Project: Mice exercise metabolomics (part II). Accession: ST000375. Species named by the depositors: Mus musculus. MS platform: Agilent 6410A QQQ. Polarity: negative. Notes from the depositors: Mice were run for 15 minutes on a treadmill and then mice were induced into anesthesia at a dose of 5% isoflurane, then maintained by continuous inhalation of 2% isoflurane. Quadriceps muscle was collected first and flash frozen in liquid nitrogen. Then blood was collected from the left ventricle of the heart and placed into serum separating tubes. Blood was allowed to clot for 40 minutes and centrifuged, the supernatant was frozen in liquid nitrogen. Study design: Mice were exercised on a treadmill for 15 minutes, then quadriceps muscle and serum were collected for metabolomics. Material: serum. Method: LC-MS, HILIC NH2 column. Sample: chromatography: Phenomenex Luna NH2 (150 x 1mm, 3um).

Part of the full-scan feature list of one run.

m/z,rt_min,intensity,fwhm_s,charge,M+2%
444.242,14.76,7.4e2,106,-,-
272.886,14.78,1.2e3,26,-,-
208.071,14.78,7.1e2,10,-,-
168.839,14.81,8.7e2,37,-,-
143.113,14.83,1.2e3,21,-,-
172.835,14.83,8.9e2,13,-,-
212.935,14.83,7.7e2,14,-,-
327.020,14.85,9.7e2,23,-,-
250.985,14.86,9.2e2,17,-,-
196.909,14.88,1.5e3,6,-,-
274.056,14.88,1.2e3,14,-,-
261.060,14.88,1.1e3,9,-,-
195.037,14.90,8.5e2,9,-,-
194.911,14.91,2.8e3,7,-,-
487.284,14.91,1.9e3,110,-,-
176.050,14.91,8.9e2,13,-,-
274.884,14.91,7.4e2,14,-,-
503.276,14.93,1.0e3,76,-,-
255.823,14.93,8.8e2,27,-,-
290.911,14.93,7.9e2,11,-,-
256.238,14.95,7.4e2,12,-,-
196.905,14.96,1.3e3,24,-,-
272.889,14.96,1.1e3,13,-,-
311.911,14.96,9.8e2,28,-,-
198.959,14.96,8.5e2,24,-,-
121.033,14.96,7.1e2,21,-,-
199.807,14.98,2.3e3,107,-,-
489.279,14.98,1.2e3,110,-,-
255.827,14.98,7.9e2,22,-,-
287.914,15.00,2.3e3,32,-,-
161.844,15.00,1.2e3,84,-,-
211.934,15.00,9.2e2,22,-,-
327.014,15.00,9.0e2,6,-,-
172.831,15.00,7.5e2,7,-,-
143.109,15.01,1.3e3,16,-,-
208.073,15.01,8.2e2,43,-,-
285.099,15.01,8.1e2,24,-,-
270.938,15.01,7.9e2,10,-,-
214.915,15.03,2.0e3,49,-,-
257.822,15.03,9.9e2,35,-,-
297.826,15.03,7.5e2,48,-,-
268.903,15.05,2.0e3,57,-,-
257.927,15.05,8.3e2,30,-,-
136.939,15.06,1.4e3,22,-,-
336.900,15.08,2.1e3,51,-,-
310.904,15.08,1.9e3,35,-,-
257.820,15.10,9.9e2,23,-,-
195.036,15.10,9.7e2,11,-,-
209.936,15.11,2.3e3,93,-,-
157.127,15.13,1.6e3,12,-,-
198.954,15.13,1.0e3,6,-,-
250.982,15.13,8.5e2,14,-,-
132.871,15.13,7.8e2,20,-,-
136.937,15.15,1.5e3,24,-,-
287.913,15.16,2.6e3,24,-,-
159.846,15.16,1.2e3,30,-,-
270.939,15.16,1.1e3,26,-,-
364.891,15.18,2.7e3,88,-,-
160.844,15.18,2.6e3,107,-,-
290.909,15.18,1.1e3,23,-,-
292.893,15.20,2.3e3,56,-,-
433.296,15.20,1.1e3,79,-,-
248.047,15.21,1.1e3,8,-,-
330.921,15.23,1.3e3,39,-,-
256.236,15.23,9.8e2,16,-,-
261.060,15.23,9.4e2,15,-,-
211.933,15.23,8.2e2,9,-,-
297.822,15.25,8.4e2,19,-,-
327.018,15.25,7.5e2,17,-,-
261.057,15.26,1.2e3,17,-,-
337.897,15.26,8.4e2,18,-,-
285.097,15.26,7.8e2,21,-,-
195.032,15.26,7.7e2,8,-,-
461.271,15.28,8.6e2,18,-,-
257.927,15.28,8.1e2,5,-,-
157.124,15.30,1.6e3,19,-,-
366.888,15.30,1.4e3,86,-,-
136.893,15.30,1.2e3,33,-,-
272.886,15.31,1.8e3,35,-,-
270.900,15.31,1.2e3,19,-,-
306.077,15.31,1.0e3,20,-,-
259.922,15.31,7.7e2,19,-,-
162.839,15.33,2.2e3,14,-,-
173.959,15.33,1.1e3,53,-,-
311.906,15.33,9.8e2,35,-,-
635.353,15.33,9.3e2,35,1,-
196.903,15.35,1.4e3,8,-,-
143.110,15.35,1.1e3,25,-,-
501.267,15.35,7.8e2,57,-,-
274.882,15.36,8.0e2,27,-,-
312.909,15.38,2.3e3,43,1,43
159.849,15.38,1.0e3,11,-,-
211.935,15.38,9.0e2,10,-,-
289.908,15.40,1.2e3,14,-,-
132.869,15.40,8.4e2,13,-,-
274.880,15.40,7.8e2,17,-,-
311.911,15.41,1.1e3,8,-,-
195.905,15.45,8.4e2,6,-,-
195.035,15.45,8.1e2,14,-,-
255.820,15.45,7.8e2,8,-,-
